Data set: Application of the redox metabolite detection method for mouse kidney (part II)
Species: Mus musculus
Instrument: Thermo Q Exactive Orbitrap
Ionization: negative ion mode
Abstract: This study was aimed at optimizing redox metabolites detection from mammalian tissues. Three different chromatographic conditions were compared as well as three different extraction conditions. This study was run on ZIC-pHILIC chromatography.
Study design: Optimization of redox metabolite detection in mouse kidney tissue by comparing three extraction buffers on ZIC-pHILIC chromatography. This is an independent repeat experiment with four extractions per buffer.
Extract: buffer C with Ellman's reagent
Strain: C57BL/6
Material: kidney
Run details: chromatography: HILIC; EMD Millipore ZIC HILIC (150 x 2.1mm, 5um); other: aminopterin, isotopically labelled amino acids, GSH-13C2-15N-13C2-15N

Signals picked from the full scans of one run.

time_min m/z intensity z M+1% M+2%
9.83 397.115 1.6e6 1 9 -
9.85 153.997 2.2e7 1 6 5
9.85 481.040 8.3e6 2 35 -
9.85 394.966 1.8e6 1 14 -
9.87 386.063 1.4e6 1 16 -
9.87 132.030 7.1e7 1 4 1
9.87 244.059 1.3e7 - - -
9.87 182.059 8.0e6 1 5 -
9.87 87.009 2.7e6 - - -
9.87 78.959 1.5e6 - - -
9.89 304.045 2.1e6 1 7 -
9.92 446.034 2.8e6 1 16 7
9.92 134.047 1.5e6 - - -
9.95 171.007 5.8e7 1 4 -
9.97 343.021 4.6e6 1 7 4
9.97 363.034 1.1e7 1 12 4
9.97 381.045 3.8e6 - - -
10.00 229.012 5.5e6 1 7 2
10.03 426.023 2.2e7 1 11 -
10.03 111.009 2.9e6 - - -
10.03 99.009 2.6e6 - - -
10.07 117.019 4.1e7 1 4 1
10.07 73.030 1.9e6 - - -
10.07 408.047 1.6e6 - - -
10.10 323.029 1.7e7 1 10 2
10.10 391.033 3.4e6 1 14 -
10.10 298.070 2.1e6 - - -
10.10 515.056 1.7e6 1 18 5
10.14 147.030 3.8e7 1 6 -
10.14 606.075 1.1e7 1 20 5
10.14 302.534 3.3e6 2 22 -
10.14 427.054 2.7e6 1 16 8
10.16 409.044 5.7e6 - - -
10.16 274.104 4.8e6 1 11 -
10.18 191.020 4.9e7 1 6 1
10.18 129.019 2.6e7 - - -
10.18 87.009 7.6e6 - - -
10.18 487.100 4.1e6 1 16 3
10.18 111.009 3.7e6 1 7 -
10.18 165.041 2.5e6 - - -
10.18 379.029 1.8e6 - - -
10.18 203.067 1.7e6 1 8 -
10.21 209.030 1.0e7 1 7 2
10.21 383.047 7.8e6 1 15 3
10.21 401.058 7.7e6 1 15 3
10.21 361.018 5.7e6 1 10 3
10.21 168.991 2.5e6 - - -
10.21 85.030 1.8e6 - - -
10.23 419.068 3.0e6 1 15 -
10.25 94.981 6.6e6 - - -
10.25 317.111 1.4e6 1 12 -
10.28 460.115 4.6e6 1 19 3
10.28 253.050 2.4e6 1 6 5
10.32 163.025 1.8e6 1 7 -
10.39 347.040 2.3e7 1 11 2
10.39 173.016 1.5e6 2 13 -
10.43 96.970 4.9e6 - - -
10.46 229.012 2.9e6 - - -
10.46 105.019 2.7e6 - - -
10.46 445.017 2.2e6 1 10 3
10.50 78.959 5.5e6 - - -
10.50 115.004 1.9e6 - - -
10.50 87.009 1.7e6 - - -
10.54 134.018 1.9e6 - - -
10.56 281.031 2.0e6 1 4 -
10.57 140.012 4.0e7 1 2 1
10.57 237.989 1.0e7 1 2 2
10.57 394.966 2.3e6 1 16 8
10.59 260.125 3.6e6 1 10 -
10.61 194.947 2.6e7 - - -
10.61 176.936 1.3e7 - - -
10.61 193.035 5.6e6 1 7 2
10.61 292.924 4.2e6 - - -
10.61 322.045 1.7e6 1 13 3
10.64 133.014 5.1e7 - - -
10.64 115.004 4.4e6 1 3 -
10.64 259.022 4.0e6 1 6 -
10.64 394.966 1.6e6 - - -
10.72 349.022 2.1e6 1 11 4
10.72 333.060 1.5e6 1 8 1
10.72 409.044 1.4e6 1 16 4
10.74 629.138 1.6e6 - - -
10.75 407.028 1.4e6 1 14 -
10.77 394.966 1.3e6 - - -
10.79 288.120 2.7e6 1 14 1
10.79 391.033 1.7e6 1 12 -
10.82 152.986 1.9e6 - - -
10.84 255.075 1.8e6 1 10 -
10.86 289.033 2.9e6 1 9 2
10.86 415.037 2.2e6 - - -
10.88 445.054 4.5e6 1 14 5
10.89 135.030 1.4e8 1 4 1
10.89 179.056 9.2e7 1 6 1
10.89 423.023 6.1e7 1 14 3
10.89 207.015 4.2e7 1 8 2
10.89 422.027 1.4e7 - - -
10.89 387.118 5.6e6 1 14 4
10.89 277.033 3.6e6 1 7 -
10.89 161.046 2.9e6 1 6 -
10.93 395.064 3.9e6 1 13 3
10.95 505.989 2.1e6 - - -
11.00 565.049 8.5e6 1 17 5
11.18 362.051 2.3e7 1 10 2
11.18 356.099 1.2e7 1 14 2
11.18 393.008 1.9e6 - - -
11.18 180.522 1.8e6 2 12 -
11.22 742.072 3.2e6 1 25 7
11.25 184.986 6.0e6 1 3 1
11.25 309.507 2.0e6 - - -
11.29 259.022 2.9e6 1 7 2
11.36 275.089 1.1e7 1 11 2
11.40 241.060 2.9e7 1 7 1
11.43 168.981 2.4e6 1 4 5
11.51 146.046 4.2e6 1 5 -
11.51 190.036 1.6e6 1 7 -
11.54 309.088 3.3e6 1 10 4
11.58 165.041 1.5e6 1 5 -
11.58 209.030 1.4e6 - - -
11.58 205.035 1.4e6 1 7 -
11.61 88.988 5.6e6 1 2 1
11.65 254.982 8.2e6 1 6 4
11.83 96.960 1.0e7 - - -
11.87 96.970 2.4e6 - - -
11.87 135.030 1.8e6 - - -
11.90 194.928 6.2e6 - - -
11.90 216.909 1.6e6 - - -
11.98 442.018 1.3e6 1 14 6
12.05 191.020 1.8e7 1 8 -
12.05 213.982 2.5e6 - - -
12.08 197.976 4.1e6 - - -
12.08 205.035 1.6e6 - - -
12.10 338.989 3.3e6 - - -
12.12 153.997 5.2e7 1 7 -
12.12 106.996 1.6e7 - - -
12.12 175.025 1.1e7 1 8 -
12.12 108.004 4.3e6 1 10 -
12.12 197.996 3.8e6 - - -
12.12 198.986 3.1e6 - - -
12.12 219.969 1.4e6 - - -
12.16 197.987 6.3e8 1 8 4
12.16 123.999 8.5e6 1 7 4
12.19 152.989 2.0e7 - - -
12.19 122.991 5.7e6 1 11 7
12.19 197.977 3.9e6 - - -
12.19 98.490 2.5e6 - - -
12.19 110.991 2.3e6 - - -
12.19 151.994 1.8e6 - - -
12.19 197.999 1.7e6 - - -
12.19 107.991 1.7e6 - - -
12.23 197.979 2.9e6 - - -
12.23 155.993 2.1e6 - - -
12.23 458.903 1.5e6 - - -
12.48 394.966 1.9e6 1 15 7
12.55 94.981 5.0e6 - - -
12.63 198.004 3.0e6 1 8 1
12.63 394.966 2.3e6 1 16 9
12.66 216.015 1.7e6 1 8 -
12.70 129.019 2.7e6 1 5 -
12.70 173.009 1.6e6 1 6 -
12.79 579.028 9.9e6 1 16 5
12.85 394.966 3.7e6 1 15 9
13.46 94.981 4.7e6 - - -
13.65 94.981 4.8e6 - - -
13.94 94.981 4.8e6 - - -
13.94 172.958 2.2e6 - - -
13.94 116.929 1.5e6 - - -
14.06 145.098 1.5e6 1 7 -
14.43 116.929 1.1e7 - - -
14.43 194.906 8.8e6 - - -
14.46 195.906 1.4e6 1 9 -
14.63 94.981 4.4e6 - - -
14.76 173.104 3.6e6 1 7 -
14.76 410.960 2.4e6 - - -
15.11 272.883 1.3e6 - - -
16.63 94.981 3.9e6 - - -
16.83 394.966 2.6e6 1 15 9
17.18 116.929 6.3e6 - - -
17.43 94.981 3.7e6 - - -
18.38 94.981 3.6e6 - - -
18.73 94.981 3.5e6 - - -
19.03 100.986 1.4e6 - - -
19.23 140.978 1.4e6 - - -
19.38 100.986 1.4e7 - - -
19.48 144.975 2.8e6 - - -
19.50 162.960 3.0e6 - - -
19.53 100.986 2.0e7 - - -
19.55 347.886 2.1e6 - - -
19.58 94.981 3.2e6 - - -
19.63 824.729 1.3e6 - - -
19.65 100.986 2.2e7 - - -
19.65 94.981 3.4e6 - - -
19.68 140.978 8.8e6 - - -
19.68 206.950 6.5e6 1 3 -
19.72 367.882 2.0e6 - - -
19.73 122.968 2.2e7 - - -
19.73 188.939 1.7e7 1 3 -
19.73 400.868 5.2e6 1 6 -
19.73 294.904 4.9e6 1 4 2
19.73 184.968 3.8e6 - - -
19.73 144.975 3.7e6 1 3 -
19.73 166.957 3.2e6 - - -
19.73 312.914 1.7e6 1 5 -
19.73 612.799 1.7e6 - - -
19.73 268.924 1.7e6 1 4 -
19.75 440.861 2.0e6 1 6 -
19.80 228.932 1.3e7 - - -
19.80 162.960 5.7e6 - - -
19.80 334.896 5.2e6 - - -
19.90 100.986 1.8e7 - - -
19.93 94.981 3.5e6 - - -
20.07 244.906 1.6e6 1 3 9
20.08 204.913 3.5e6 - - -
20.12 138.942 3.9e6 1 1 7
20.20 220.887 3.6e6 - - -
20.22 118.958 1.6e6 - - -
20.25 276.854 1.4e6 - - -
20.30 72.970 5.0e6 - - -
20.32 138.942 2.1e6 - - -
20.32 118.958 2.0e6 - - -
20.35 72.970 6.6e6 - - -
20.47 118.958 2.1e6 - - -
20.55 116.960 3.0e7 1 1 -
20.55 236.861 1.1e7 - - -
20.55 160.949 1.1e7 1 3 8
20.55 198.905 4.8e6 1 3 14
20.55 94.981 3.2e6 1 11 -
20.55 292.828 2.5e6 - - -
20.55 374.774 1.4e6 - - -
20.60 72.970 7.8e6 - - -
20.60 154.915 7.2e6 - - -
20.60 238.859 2.3e6 - - -
20.62 336.818 1.9e6 - - -
20.67 94.981 2.9e6 - - -
